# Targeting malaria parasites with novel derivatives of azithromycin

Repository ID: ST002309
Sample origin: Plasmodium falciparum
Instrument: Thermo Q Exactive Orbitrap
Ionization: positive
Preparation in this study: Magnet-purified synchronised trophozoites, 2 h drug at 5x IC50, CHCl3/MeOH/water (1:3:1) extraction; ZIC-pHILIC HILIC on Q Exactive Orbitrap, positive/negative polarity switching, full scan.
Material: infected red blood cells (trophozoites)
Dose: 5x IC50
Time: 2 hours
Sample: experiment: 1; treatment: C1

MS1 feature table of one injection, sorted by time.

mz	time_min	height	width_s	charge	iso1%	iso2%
329.006	28.35	1.0e5	9	-	-	-
765.642	28.35	9.2e4	19	-	-	-
145.141	28.35	8.8e4	7	-	-	-
280.162	28.35	8.6e4	25	-	-	-
235.137	28.35	8.0e4	4	-	-	-
227.145	28.35	6.7e4	9	-	-	-
164.107	28.35	4.7e4	7	-	-	-
165.066	28.37	1.7e5	22	-	-	-
152.057	28.37	1.1e5	92	-	-	-
97.684	28.37	3.6e4	4	-	-	-
112.050	28.38	8.2e4	15	-	-	-
310.243	28.38	3.6e4	6	-	-	-
136.076	28.40	1.1e5	11	-	-	-
712.606	28.40	6.7e4	31	-	-	-
340.340	28.40	6.3e4	6	-	-	-
405.198	28.40	5.4e4	3	-	-	-
313.143	28.41	8.1e4	31	-	-	-
116.107	28.41	7.0e4	23	-	-	-
175.123	28.41	6.2e4	11	-	-	-
205.086	28.41	5.8e4	7	-	-	-
447.915	28.41	5.1e4	18	-	-	-
258.135	28.43	9.0e4	11	-	-	-
453.236	28.43	7.8e4	8	-	-	-
227.137	28.43	6.1e4	8	-	-	-
284.222	28.43	3.8e4	51	-	-	-
216.133	28.45	1.2e5	17	-	-	-
158.096	28.45	5.9e4	11	-	-	-
740.630	28.45	4.8e4	11	-	-	-
164.930	28.45	3.9e4	12	-	-	-
290.186	28.45	3.1e4	10	-	-	-
449.912	28.45	2.6e4	24	-	-	-
120.056	28.46	6.4e4	15	-	-	-
174.128	28.46	4.3e4	10	-	-	-
131.118	28.50	3.5e4	6	-	-	-
229.085	28.50	3.0e4	7	-	-	-
805.578	28.50	2.9e4	10	-	-	-
800.622	28.50	2.6e4	18	-	-	-
235.119	28.51	1.4e5	20	-	-	-
209.140	28.51	3.6e4	10	-	-	-
236.074	28.51	3.3e4	8	-	-	-
273.184	28.51	3.0e4	10	-	-	-
166.070	28.51	2.8e4	8	-	-	-
411.397	28.51	2.6e4	8	-	-	-
194.118	28.53	6.1e4	41	-	-	-
462.359	28.53	3.8e4	23	-	-	-
340.042	28.53	3.8e4	9	-	-	-
166.975	28.53	3.6e4	25	-	-	-
348.256	28.53	3.1e4	10	-	-	-
177.055	28.53	3.0e4	24	-	-	-
118.086	28.54	4.3e4	18	-	-	-
413.288	28.54	4.0e4	21	2	65	-
226.904	28.54	2.9e4	18	-	-	-
296.051	28.58	4.3e4	29	-	-	-
186.912	28.58	3.6e4	22	-	-	-
195.113	28.61	3.3e4	13	-	-	-
126.027	28.61	2.9e4	19	-	-	-
340.803	28.61	2.5e4	10	-	-	-
227.213	28.63	5.6e4	16	-	-	-
340.327	28.63	4.0e4	15	-	-	-
219.009	28.63	3.7e4	13	-	-	-
144.081	28.63	3.0e4	6	-	-	-
362.022	28.63	2.9e4	9	-	-	-
235.080	28.63	2.7e4	8	-	-	-
242.175	28.63	2.6e4	10	-	-	-
429.428	28.66	4.4e4	8	-	-	-
536.540	28.66	2.8e4	19	-	-	-
156.081	28.68	3.0e4	9	-	-	-
144.927	28.68	2.7e4	6	-	-	-
630.547	28.71	3.1e4	11	-	-	-
138.055	28.71	3.1e4	26	-	-	-
138.066	28.71	2.8e4	10	-	-	-
340.717	28.71	2.8e4	17	-	-	-
496.509	28.73	3.1e4	10	-	-	-
173.128	28.73	2.9e4	32	-	-	-
310.243	28.73	2.7e4	7	-	-	-
663.848	28.76	2.6e4	17	-	-	-
453.448	28.78	2.8e4	8	-	-	-
276.109	28.78	2.5e4	11	-	-	-
227.130	28.79	3.3e4	7	-	-	-
340.191	28.81	5.5e4	15	-	-	-
142.086	28.82	2.5e4	15	-	-	-
227.145	28.84	3.2e4	32	-	-	-
230.139	28.84	2.7e4	25	-	-	-
215.212	28.84	2.5e4	15	-	-	-
227.156	28.86	4.1e4	31	-	-	-
522.526	28.86	3.7e4	39	-	-	-
340.804	28.86	2.7e4	7	-	-	-
340.294	28.87	3.4e4	11	-	-	-
435.331	28.87	2.9e4	10	-	-	-
510.525	28.87	2.8e4	11	-	-	-
212.033	28.89	4.0e4	63	-	-	-
312.217	28.91	3.1e4	13	-	-	-
230.079	28.92	1.3e5	42	1	17	-
277.179	28.94	3.1e4	14	-	-	-
172.076	28.96	3.6e4	31	-	-	-
227.212	28.96	3.1e4	5	-	-	-
453.429	28.96	2.8e4	21	-	-	-
173.165	28.97	3.1e4	18	-	-	-
340.203	29.01	3.5e4	50	-	-	-
453.258	29.01	3.0e4	6	-	-	-
246.196	29.01	2.9e4	18	-	-	-
174.039	29.02	4.2e4	76	-	-	-
130.065	29.02	2.9e4	24	-	-	-
365.206	29.06	3.1e4	25	-	-	-
130.966	29.11	4.3e4	58	-	-	-
191.090	29.11	3.8e4	33	-	-	-
340.315	29.11	2.7e4	28	-	-	-
227.206	29.11	2.6e4	18	-	-	-
227.139	29.16	4.4e4	9	-	-	-
340.192	29.16	4.2e4	7	-	-	-
227.218	29.16	2.8e4	17	-	-	-
340.328	29.19	3.8e4	17	-	-	-
880.717	29.19	2.5e4	8	-	-	-
194.084	29.21	3.6e4	24	-	-	-
139.050	29.27	2.7e4	22	-	-	-
428.425	29.29	6.5e4	11	-	-	-
304.248	29.29	4.8e4	70	-	-	-
524.540	29.29	3.9e4	21	1	47	-
118.086	29.29	3.0e4	13	-	-	-
538.555	29.29	2.9e4	5	-	-	-
165.066	29.29	2.7e4	14	-	-	-
156.077	29.29	2.5e4	19	-	-	-
225.196	29.31	1.0e5	51	-	-	-
224.100	29.32	2.6e4	11	-	-	-
340.192	29.34	3.1e4	11	-	-	-
112.087	29.36	3.9e4	32	-	-	-
578.587	29.37	4.9e4	114	-	-	-
104.071	29.37	2.6e4	20	-	-	-
550.556	29.44	7.6e4	115	1	46	-
592.801	29.45	3.6e4	15	-	-	-
227.194	29.45	2.9e4	9	-	-	-
198.033	29.45	2.7e4	9	-	-	-
340.294	29.47	3.0e4	9	-	-	-
579.591	29.49	2.7e4	26	-	-	-
340.179	29.50	2.6e4	11	-	-	-
152.036	29.52	1.2e5	22	-	-	-
153.028	29.54	7.6e4	18	-	-	-
926.786	29.54	3.2e4	6	-	-	-
342.265	29.54	3.0e4	12	-	-	-
552.571	29.57	3.6e4	54	-	-	-
820.737	29.62	2.6e4	31	-	-	-
365.206	29.65	2.9e4	10	-	-	-
564.571	29.65	2.8e4	19	-	-	-
100.112	29.72	8.3e4	8	-	-	-
294.207	29.75	3.8e4	11	-	-	-
340.204	29.80	2.7e4	10	-	-	-
100.112	29.87	8.1e4	12	-	-	-
173.081	29.93	3.2e4	8	-	-	-
606.617	29.97	3.3e4	5	-	-	-
447.916	30.02	3.0e4	7	-	-	-
559.857	30.03	3.6e4	6	-	-	-
727.819	30.07	3.3e4	17	-	-	-
340.204	30.08	2.7e4	13	-	-	-
453.430	30.10	2.9e4	17	-	-	-
340.338	30.12	3.1e4	6	-	-	-
227.219	30.12	2.7e4	8	-	-	-
163.133	30.13	2.7e4	10	-	-	-
461.856	30.13	2.6e4	8	-	-	-
340.717	30.17	2.7e4	20	-	-	-
340.315	30.18	3.3e4	61	-	-	-
999.774	30.18	2.7e4	8	-	-	-
393.864	30.20	2.8e4	12	-	-	-
453.396	30.27	3.6e4	11	-	-	-
340.294	30.28	3.8e4	15	-	-	-
340.804	30.28	2.5e4	15	-	-	-
428.425	30.30	4.9e4	9	-	-	-
769.812	30.30	4.8e4	6	-	-	-
251.164	30.30	3.6e4	22	-	-	-
198.128	30.30	2.8e4	16	-	-	-
317.172	30.32	4.1e4	44	-	-	-
717.830	30.32	2.7e4	7	-	-	-
274.274	30.38	8.1e4	42	-	-	-
227.212	30.38	3.6e4	15	-	-	-
433.884	30.38	2.9e4	21	-	-	-
957.785	30.40	4.3e4	8	-	-	-
453.239	30.40	3.1e4	10	-	-	-
340.341	30.40	2.9e4	8	-	-	-
435.331	30.40	2.8e4	11	-	-	-
227.218	30.40	2.7e4	12	-	-	-
759.319	30.43	2.6e4	10	-	-	-
312.217	30.45	4.2e4	21	-	-	-
165.055	30.45	4.0e4	60	-	-	-
342.265	30.48	3.1e4	7	-	-	-
185.042	30.51	3.2e4	17	-	-	-
340.204	30.51	3.0e4	45	-	-	-
88.076	30.51	2.7e4	8	-	-	-
580.602	30.51	2.5e4	18	-	-	-
435.854	30.56	2.9e4	5	-	-	-
979.764	30.56	2.5e4	7	-	-	-
633.851	30.58	3.5e4	9	-	-	-
790.321	30.58	2.8e4	5	-	-	-
696.817	30.58	2.5e4	10	-	-	-
454.848	30.60	2.5e4	8	-	-	-
430.887	30.63	3.0e4	42	-	-	-
614.809	30.63	2.8e4	30	-	-	-
340.315	30.68	3.7e4	42	-	-	-
822.795	30.71	4.0e4	24	-	-	-
636.794	30.71	2.6e4	17	-	-	-
340.191	30.73	4.7e4	25	-	-	-
466.844	30.75	3.3e4	12	-	-	-
